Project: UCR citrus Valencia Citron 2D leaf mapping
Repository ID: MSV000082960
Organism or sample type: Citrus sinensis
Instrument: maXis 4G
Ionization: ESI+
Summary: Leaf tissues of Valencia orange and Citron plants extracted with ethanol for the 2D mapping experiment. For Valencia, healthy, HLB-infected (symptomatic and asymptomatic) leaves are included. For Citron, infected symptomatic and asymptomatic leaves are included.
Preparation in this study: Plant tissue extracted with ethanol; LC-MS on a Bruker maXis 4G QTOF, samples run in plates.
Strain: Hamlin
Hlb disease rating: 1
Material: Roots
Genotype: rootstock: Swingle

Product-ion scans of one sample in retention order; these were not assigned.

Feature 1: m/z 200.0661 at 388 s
{97.1045, 127};
{133.0253, 131};
{140.9591, 207};
{154.0281, 135};
{158.9678, 161};
{176.9754, 154};
{177.0492, 922};
{183.0975, 161};
{186.0558, 999};
{188.7716, 138};
{189.0578, 588};
{194.9901, 169};
{197.0635, 146};
{200.0662, 430}

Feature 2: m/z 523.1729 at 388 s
{265.0847, 289};
{266.0863, 45};
{267.1044, 53};
{281.0776, 999};
{282.0824, 96};
{282.1501, 30};
{283.0917, 57};
{289.0943, 52};
{299.0897, 287};
{300.0953, 28};
{322.1083, 55};
{392.1287, 34};
{504.1716, 38};
{507.5016, 40}

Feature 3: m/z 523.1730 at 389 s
{229.0856, 70};
{265.0855, 478};
{266.0867, 87};
{267.1009, 48};
{278.1193, 46};
{281.0795, 999};
{282.0833, 174};
{299.0941, 131};
{300.0915, 54};
{322.1006, 51};
{323.1049, 42};
{402.7487, 36};
{507.5049, 40};
{520.1988, 93}

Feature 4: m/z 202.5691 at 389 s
{157.9872, 122};
{177.0515, 602};
{177.2286, 145};
{178.9722, 118};
{180.0529, 212};
{181.9000, 165};
{184.0575, 173};
{186.0517, 122};
{187.0504, 118};
{189.0608, 633};
{191.0274, 126};
{191.0614, 326};
{192.0410, 122};
{200.0677, 999}

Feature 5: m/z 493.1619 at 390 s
{184.0756, 407};
{211.0815, 191};
{229.0849, 390};
{243.0693, 262};
{251.0726, 804};
{264.0999, 184};
{265.0858, 999};
{266.0886, 248};
{267.1024, 330};
{269.0877, 276};
{272.0717, 181};
{281.0793, 237};
{386.1066, 397};
{491.1384, 283}

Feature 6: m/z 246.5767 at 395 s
{131.0512, 383};
{159.0444, 111};
{159.0566, 100};
{175.0407, 307};
{189.0223, 80};
{189.0548, 999};
{190.0613, 102};
{201.0397, 111};
{201.0595, 111};
{203.0709, 218};
{219.0691, 227};
{229.0886, 154};
{235.0743, 142};
{245.0740, 142}

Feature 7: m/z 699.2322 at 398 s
{245.1220, 143};
{294.0771, 184};
{324.1238, 999};
{325.1222, 192};
{346.1021, 345};
{354.1322, 51};
{365.1437, 84};
{376.1161, 675};
{377.1228, 91};
{398.0939, 204};
{399.0975, 72};
{416.1024, 172};
{624.1920, 70};
{671.1653, 74}

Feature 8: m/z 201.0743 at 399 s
{115.0501, 70};
{148.0486, 70};
{169.0547, 320};
{178.0139, 164};
{178.0581, 999};
{182.9593, 83};
{185.1523, 72};
{187.0597, 618};
{188.1019, 83};
{189.0553, 100};
{190.0814, 106};
{194.9924, 128};
{199.0751, 89};
{201.0722, 267}

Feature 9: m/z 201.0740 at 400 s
{128.9528, 91};
{130.0844, 69};
{138.9764, 57};
{141.0216, 67};
{149.0357, 59};
{151.0328, 62};
{160.0512, 71};
{169.0545, 308};
{176.9780, 81};
{178.0584, 999};
{187.0282, 64};
{187.0630, 637};
{198.0703, 76};
{201.0767, 479}

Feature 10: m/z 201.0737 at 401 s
{123.0095, 49};
{146.0334, 53};
{158.9639, 107};
{159.0438, 51};
{169.0593, 75};
{170.0422, 99};
{174.0584, 53};
{176.9854, 51};
{178.0587, 999};
{179.0574, 59};
{185.0672, 75};
{187.0637, 539};
{190.0727, 59};
{201.0733, 250}

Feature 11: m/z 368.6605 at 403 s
{85.0645, 219};
{116.9930, 197};
{121.0651, 267};
{121.1003, 228};
{171.0837, 210};
{177.0436, 210};
{196.1252, 311};
{221.0997, 245};
{257.0882, 302};
{283.1042, 215};
{334.1240, 276};
{346.1390, 210};
{349.2287, 350};
{357.1504, 999}

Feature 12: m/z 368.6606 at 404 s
{95.0503, 346};
{99.0805, 346};
{129.0746, 423};
{200.9858, 355};
{229.0842, 432};
{264.1778, 509};
{283.1051, 423};
{303.0320, 413};
{313.1438, 807};
{325.1230, 528};
{332.1187, 451};
{337.0780, 451};
{339.0579, 730};
{349.2358, 999}

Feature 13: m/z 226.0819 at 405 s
{131.0507, 518};
{147.0494, 302};
{158.0718, 271};
{159.0456, 506};
{167.0859, 321};
{173.0557, 253};
{175.0410, 999};
{194.0619, 413};
{203.0645, 752};
{212.0703, 980};
{213.0555, 801};
{214.0592, 611};
{215.0741, 265};
{221.0753, 623}

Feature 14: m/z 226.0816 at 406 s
{115.0572, 136};
{129.9954, 123};
{131.0417, 143};
{159.0428, 402};
{171.0451, 150};
{175.0397, 999};
{185.0623, 147};
{187.0393, 293};
{201.0898, 126};
{203.0688, 443};
{212.0695, 767};
{213.0586, 194};
{214.0566, 276};
{215.1035, 170}

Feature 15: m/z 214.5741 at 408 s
{84.9599, 92};
{147.0414, 85};
{153.0376, 85};
{161.0404, 151};
{162.0099, 109};
{162.0444, 181};
{170.0427, 89};
{175.0342, 79};
{188.2290, 85};
{193.0549, 200};
{203.0670, 620};
{203.2506, 87};
{212.0717, 999};
{213.0568, 89}

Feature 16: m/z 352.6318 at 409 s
{242.0431, 103};
{259.0332, 66};
{284.0575, 110};
{308.1023, 250};
{313.1425, 78};
{324.0885, 210};
{325.0916, 76};
{326.1037, 90};
{332.1194, 276};
{339.1116, 210};
{341.1238, 999};
{342.1347, 123};
{350.1269, 402};
{351.0956, 93}

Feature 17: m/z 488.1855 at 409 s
{227.0637, 124};
{229.0847, 94};
{259.0967, 451};
{260.1070, 124};
{272.0577, 93};
{313.1183, 111};
{313.1450, 107};
{332.1183, 210};
{341.1251, 467};
{350.1309, 493};
{359.1276, 90};
{387.1088, 86};
{460.1700, 93};
{488.1862, 999}

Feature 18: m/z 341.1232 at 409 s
{224.1043, 235};
{253.0381, 273};
{271.0725, 288};
{286.0732, 250};
{298.0953, 500};
{298.1162, 363};
{310.0689, 999};
{312.1123, 280};
{316.1177, 749};
{319.0963, 326};
{323.6626, 257};
{328.0938, 242};
{339.1137, 439};
{339.2482, 235}

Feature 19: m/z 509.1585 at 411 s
{167.0715, 106};
{180.0818, 83};
{196.1213, 89};
{229.0827, 106};
{251.0688, 605};
{266.0717, 97};
{269.0793, 195};
{281.0779, 999};
{282.0851, 281};
{291.2374, 85};
{299.0912, 434};
{416.1021, 125};
{429.7278, 87};
{481.1736, 91}

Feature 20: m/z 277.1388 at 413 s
{131.0017, 239};
{149.0129, 88};
{151.0175, 94};
{153.0671, 84};
{156.0380, 102};
{158.9964, 86};
{185.0603, 80};
{229.0814, 153};
{234.9540, 112};
{235.1244, 75};
{266.0704, 141};
{274.1413, 86};
{275.0793, 100};
{277.1384, 999}

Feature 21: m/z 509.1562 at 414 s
{228.1027, 227};
{229.0849, 89};
{251.0679, 519};
{252.0720, 68};
{266.1497, 81};
{267.1033, 68};
{269.0829, 163};
{281.0784, 999};
{282.0804, 108};
{299.0925, 260};
{392.1152, 97};
{401.0731, 68};
{501.1403, 72};
{506.1514, 68}

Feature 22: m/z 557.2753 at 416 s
{161.0609, 403};
{171.0772, 109};
{272.0541, 124};
{333.1505, 172};
{335.1637, 112};
{353.1763, 212};
{375.1998, 98};
{393.2065, 135};
{395.1872, 234};
{437.1944, 109};
{455.2079, 363};
{456.2127, 125};
{555.2108, 151};
{557.2741, 999}

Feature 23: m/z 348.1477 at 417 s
{83.0859, 195};
{84.9593, 195};
{149.1001, 174};
{177.0469, 254};
{193.1099, 157};
{195.0576, 368};
{199.1139, 165};
{200.0596, 309};
{212.1235, 152};
{216.0305, 364};
{218.0731, 288};
{235.0824, 195};
{325.1681, 999};
{343.1775, 245}

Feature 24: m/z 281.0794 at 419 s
{81.0632, 107};
{109.0937, 93};
{149.1325, 191};
{167.0493, 123};
{184.1553, 115};
{217.0321, 101};
{221.1198, 121};
{250.1022, 168};
{255.1246, 95};
{258.0818, 121};
{270.1220, 143};
{277.1119, 132};
{279.1153, 107};
{281.0828, 999}

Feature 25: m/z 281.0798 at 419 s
{129.9612, 125};
{161.0922, 142};
{168.0269, 121};
{172.0392, 121};
{181.0847, 121};
{184.0715, 329};
{188.0321, 125};
{211.0499, 175};
{215.0167, 133};
{242.1826, 154};
{261.2524, 121};
{262.1408, 129};
{278.9930, 179};
{281.0776, 999}

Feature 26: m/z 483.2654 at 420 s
{158.0621, 119};
{182.0972, 50};
{196.1087, 54};
{200.0666, 41};
{200.1082, 999};
{201.1084, 128};
{243.1014, 35};
{244.0585, 54};
{251.0660, 48};
{252.0685, 73};
{259.0965, 37};
{272.0570, 103};
{395.2144, 41};
{483.2635, 103}

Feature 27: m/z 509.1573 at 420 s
{184.0746, 82};
{229.0892, 60};
{251.0676, 430};
{252.0720, 64};
{269.0822, 75};
{281.0790, 999};
{282.0819, 287};
{299.0921, 359};
{300.0888, 63};
{337.2712, 79};
{410.1212, 61};
{506.2603, 123};
{507.2583, 78};
{509.1629, 59}

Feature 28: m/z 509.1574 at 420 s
{184.0744, 90};
{244.0623, 84};
{251.0709, 326};
{259.0975, 90};
{266.1540, 124};
{281.0789, 999};
{282.0829, 134};
{283.2947, 84};
{299.0879, 350};
{303.0502, 106};
{337.2726, 291};
{392.1774, 99};
{506.1743, 141};
{506.2666, 117}

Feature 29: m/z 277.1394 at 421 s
{95.0885, 52};
{97.0295, 62};
{121.0997, 66};
{131.0016, 74};
{152.8341, 58};
{156.0347, 97};
{158.9967, 65};
{167.0262, 89};
{196.1121, 68};
{234.9527, 60};
{266.0752, 65};
{266.9534, 58};
{275.0799, 197};
{277.1363, 999}

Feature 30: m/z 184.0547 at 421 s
{115.9803, 159};
{125.9821, 89};
{133.9800, 122};
{141.0453, 122};
{142.0432, 115};
{152.0318, 85};
{157.0709, 85};
{161.0376, 470};
{168.0610, 92};
{169.0534, 174};
{170.0422, 999};
{175.0349, 115};
{179.0458, 204};
{182.0494, 189}

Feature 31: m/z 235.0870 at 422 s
{147.0370, 102};
{155.0860, 106};
{161.0394, 178};
{166.0291, 171};
{175.0348, 999};
{184.0413, 565};
{193.0444, 148};
{194.0637, 279};
{203.0669, 677};
{212.0712, 449};
{215.0713, 106};
{221.0778, 241};
{224.0814, 224};
{235.0877, 719}

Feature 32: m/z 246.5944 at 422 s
{97.0658, 147};
{131.0518, 679};
{144.1019, 147};
{172.0230, 316};
{175.0332, 247};
{189.0554, 999};
{190.0576, 303};
{193.0392, 268};
{203.0639, 355};
{215.0735, 164};
{234.0687, 151};
{235.0746, 151};
{241.0480, 355};
{245.0632, 186}

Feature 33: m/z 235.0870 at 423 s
{155.0838, 76};
{156.0459, 88};
{166.0305, 189};
{175.0355, 999};
{183.0818, 68};
{184.0410, 577};
{193.0446, 239};
{194.0609, 270};
{203.0661, 899};
{212.0719, 630};
{213.2122, 83};
{221.0847, 134};
{226.0806, 187};
{235.0871, 644}

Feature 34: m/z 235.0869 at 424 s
{137.9952, 64};
{166.0293, 252};
{175.0334, 999};
{184.0166, 132};
{184.0406, 971};
{193.0483, 162};
{198.0718, 56};
{203.0664, 737};
{204.0697, 63};
{207.0543, 113};
{210.9924, 61};
{212.0677, 134};
{214.7737, 61};
{235.0850, 500}

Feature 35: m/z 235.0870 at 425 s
{155.0832, 156};
{159.0792, 152};
{161.0397, 204};
{166.0302, 230};
{175.0343, 661};
{184.0386, 999};
{193.0443, 275};
{194.0624, 546};
{203.0647, 932};
{212.0707, 301};
{213.0646, 149};
{222.0313, 223};
{226.0813, 163};
{235.0874, 316}

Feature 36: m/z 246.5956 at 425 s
{131.0496, 525};
{141.0661, 164};
{161.0382, 239};
{174.0226, 169};
{175.0361, 230};
{184.0415, 389};
{187.0445, 188};
{189.0552, 999};
{193.0413, 160};
{201.0593, 230};
{203.0659, 310};
{214.0565, 235};
{222.0667, 160};
{229.0900, 291}

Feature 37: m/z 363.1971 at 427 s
{107.0890, 146};
{115.0425, 102};
{143.0145, 999};
{144.0191, 109};
{145.0139, 87};
{192.0802, 83};
{215.0111, 83};
{243.1719, 898};
{244.1749, 87};
{261.1865, 116};
{266.0696, 104};
{338.9194, 99};
{361.1715, 76};
{363.1977, 482}

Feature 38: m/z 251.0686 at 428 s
{107.0874, 93};
{167.0772, 102};
{184.9639, 68};
{186.0918, 74};
{191.9469, 93};
{194.1005, 77};
{202.0155, 80};
{213.2403, 77};
{220.0191, 68};
{230.9402, 167};
{232.1108, 84};
{238.0308, 102};
{248.0627, 105};
{251.0662, 999}

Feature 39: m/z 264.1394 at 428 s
{91.0527, 59};
{103.0523, 135};
{131.0480, 999};
{132.0520, 137};
{134.0942, 125};
{135.0994, 59};
{177.0402, 91};
{194.0943, 93};
{201.0696, 65};
{216.9701, 54};
{219.0242, 57};
{240.0917, 69};
{259.0508, 61};
{264.1389, 710}

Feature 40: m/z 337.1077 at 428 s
{229.0886, 105};
{266.0852, 325};
{282.0790, 505};
{284.0918, 411};
{285.1158, 125};
{291.2180, 139};
{294.1152, 139};
{306.0987, 130};
{306.1133, 128};
{308.0925, 144};
{310.0691, 205};
{315.0998, 191};
{335.1264, 105};
{337.1074, 999}

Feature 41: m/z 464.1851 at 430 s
{222.0875, 164};
{232.9322, 32};
{235.8701, 28};
{265.0845, 823};
{266.0841, 81};
{267.1048, 28};
{305.0661, 36};
{363.0945, 37};
{378.2391, 31};
{401.2134, 29};
{402.8356, 30};
{424.1657, 29};
{446.4213, 31};
{464.1863, 999}

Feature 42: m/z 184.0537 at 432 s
{113.9653, 309};
{133.0436, 215};
{141.9590, 353};
{142.9878, 160};
{146.0127, 193};
{152.0343, 155};
{156.0907, 182};
{160.9443, 221};
{161.0364, 646};
{170.0427, 999};
{171.0508, 270};
{173.0505, 320};
{177.9785, 166};
{182.0488, 260}

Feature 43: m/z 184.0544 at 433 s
{133.9770, 129};
{141.9567, 134};
{149.0160, 152};
{149.9871, 189};
{150.0239, 207};
{152.0273, 138};
{161.0367, 576};
{161.2107, 161};
{162.0058, 129};
{167.0513, 157};
{169.0574, 166};
{170.0429, 999};
{179.0507, 267};
{182.0468, 161}

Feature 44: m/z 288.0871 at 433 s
{189.0591, 115};
{229.0860, 347};
{230.0833, 131};
{245.1908, 103};
{250.2045, 112};
{257.0244, 112};
{257.0677, 371};
{258.0728, 119};
{266.0741, 999};
{273.0681, 265};
{275.0776, 709};
{276.0807, 209};
{278.0827, 131};
{288.0858, 971}

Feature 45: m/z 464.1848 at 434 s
{147.1168, 140};
{222.0895, 83};
{229.0850, 94};
{265.0846, 674};
{266.0877, 243};
{295.2400, 94};
{299.1674, 83};
{363.2889, 97};
{373.1328, 129};
{384.2072, 96};
{412.2214, 135};
{439.1799, 124};
{457.1889, 209};
{464.1870, 999}

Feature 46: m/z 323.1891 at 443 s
{149.0161, 145};
{161.1349, 152};
{163.1506, 178};
{181.0889, 145};
{229.0878, 155};
{247.0872, 197};
{271.1158, 171};
{281.0793, 999};
{282.0850, 323};
{294.0746, 213};
{299.0853, 385};
{314.1819, 365};
{321.1486, 226};
{323.1901, 417}

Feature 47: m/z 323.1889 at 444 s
{119.0870, 368};
{147.1212, 394};
{163.1584, 212};
{195.0545, 399};
{213.0680, 212};
{253.0778, 207};
{281.0844, 999};
{282.0801, 550};
{285.1625, 227};
{294.0775, 394};
{299.0848, 272};
{314.1854, 858};
{321.1466, 247};
{323.1903, 596}

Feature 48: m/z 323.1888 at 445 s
{157.0986, 149};
{195.0552, 230};
{201.1636, 181};
{203.1699, 165};
{237.1226, 165};
{266.1386, 169};
{269.0796, 218};
{271.0943, 157};
{274.0902, 197};
{281.0831, 999};
{294.0716, 189};
{299.0992, 242};
{314.1886, 326};
{315.1825, 153}

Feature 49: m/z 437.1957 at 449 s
{95.0125, 176};
{113.0592, 226};
{121.0285, 362};
{150.0577, 176};
{166.0536, 199};
{253.1264, 164};
{263.1090, 196};
{263.1480, 206};
{278.1035, 269};
{331.1343, 269};
{373.1815, 176};
{377.1401, 304};
{419.1824, 604};
{437.1925, 999}

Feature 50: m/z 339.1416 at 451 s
{169.0901, 81};
{193.1141, 124};
{196.0995, 101};
{199.1140, 81};
{218.0666, 164};
{241.0820, 86};
{277.7964, 89};
{303.0493, 83};
{307.0832, 149};
{310.0797, 96};
{310.9135, 89};
{318.1681, 91};
{326.1145, 86};
{337.1058, 999}

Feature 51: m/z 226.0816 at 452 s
{131.0495, 297};
{147.0423, 209};
{159.0454, 163};
{161.0385, 144};
{175.0389, 916};
{187.0402, 999};
{189.0539, 181};
{201.1014, 190};
{203.9561, 149};
{211.0749, 260};
{213.0567, 232};
{214.0607, 330};
{221.1644, 163};
{222.0988, 256}

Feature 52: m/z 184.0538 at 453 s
{141.9548, 218};
{143.9605, 240};
{145.1045, 398};
{159.9696, 623};
{161.0354, 428};
{165.0345, 278};
{168.0805, 225};
{170.0099, 210};
{170.0437, 999};
{172.0403, 225};
{174.0481, 210};
{175.0447, 203};
{179.0487, 210};
{182.0267, 233}

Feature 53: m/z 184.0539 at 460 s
{113.9637, 386};
{115.9800, 260};
{143.1473, 235};
{144.0913, 243};
{152.0315, 403};
{159.9665, 739};
{159.9998, 260};
{161.0360, 999};
{170.0413, 789};
{174.9742, 277};
{179.0011, 277};
{179.0517, 495};
{180.0557, 285};
{182.0534, 252}

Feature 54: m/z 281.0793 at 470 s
{170.0369, 129};
{171.0417, 121};
{181.1217, 112};
{199.0929, 137};
{211.0758, 142};
{216.9607, 117};
{217.0403, 171};
{243.0758, 133};
{258.0784, 129};
{263.0801, 154};
{270.0956, 117};
{271.0799, 325};
{278.9120, 154};
{281.0795, 999}

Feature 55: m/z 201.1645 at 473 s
{117.0686, 90};
{117.9551, 181};
{147.1198, 131};
{157.0462, 136};
{159.1191, 95};
{163.0416, 90};
{167.0604, 154};
{173.0599, 86};
{173.1106, 127};
{176.9830, 208};
{177.0401, 127};
{184.1088, 108};
{194.9960, 90};
{201.1671, 999}

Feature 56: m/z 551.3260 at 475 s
{142.0655, 55};
{181.0887, 55};
{182.0972, 104};
{184.1135, 71};
{194.0959, 52};
{198.1283, 160};
{200.1098, 77};
{212.1077, 152};
{250.1602, 235};
{268.1696, 999};
{269.1728, 135};
{533.3215, 138};
{534.3217, 48};
{551.3244, 137}

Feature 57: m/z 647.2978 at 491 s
{81.0292, 20};
{125.0585, 22};
{126.0603, 20};
{163.1459, 25};
{243.1776, 41};
{244.1680, 20};
{321.1477, 426};
{322.1534, 112};
{345.2411, 91};
{346.2437, 103};
{348.2796, 18};
{349.1419, 999};
{350.1460, 211};
{534.2520, 19}

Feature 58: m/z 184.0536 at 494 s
{113.9649, 247};
{115.9652, 303};
{117.9821, 258};
{125.0579, 247};
{152.0294, 427};
{159.9682, 292};
{160.0175, 281};
{161.0348, 707};
{169.0261, 326};
{169.9861, 270};
{170.0409, 999};
{174.9719, 303};
{179.0567, 404};
{182.0530, 920}

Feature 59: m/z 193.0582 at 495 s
{124.0363, 296};
{133.0383, 111};
{135.0555, 171};
{137.8695, 116};
{140.0336, 137};
{152.0284, 291};
{155.0856, 124};
{161.0382, 999};
{168.0561, 120};
{169.0311, 120};
{170.0434, 716};
{171.0423, 129};
{179.0266, 120};
{193.0597, 326}

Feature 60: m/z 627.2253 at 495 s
{196.1170, 36};
{232.1030, 76};
{244.0657, 27};
{247.0881, 104};
{248.0979, 451};
{249.0969, 64};
{266.1554, 29};
{289.1212, 999};
{290.1295, 176};
{327.1545, 31};
{338.0963, 71};
{339.1072, 75};
{588.2587, 46};
{624.2786, 70}
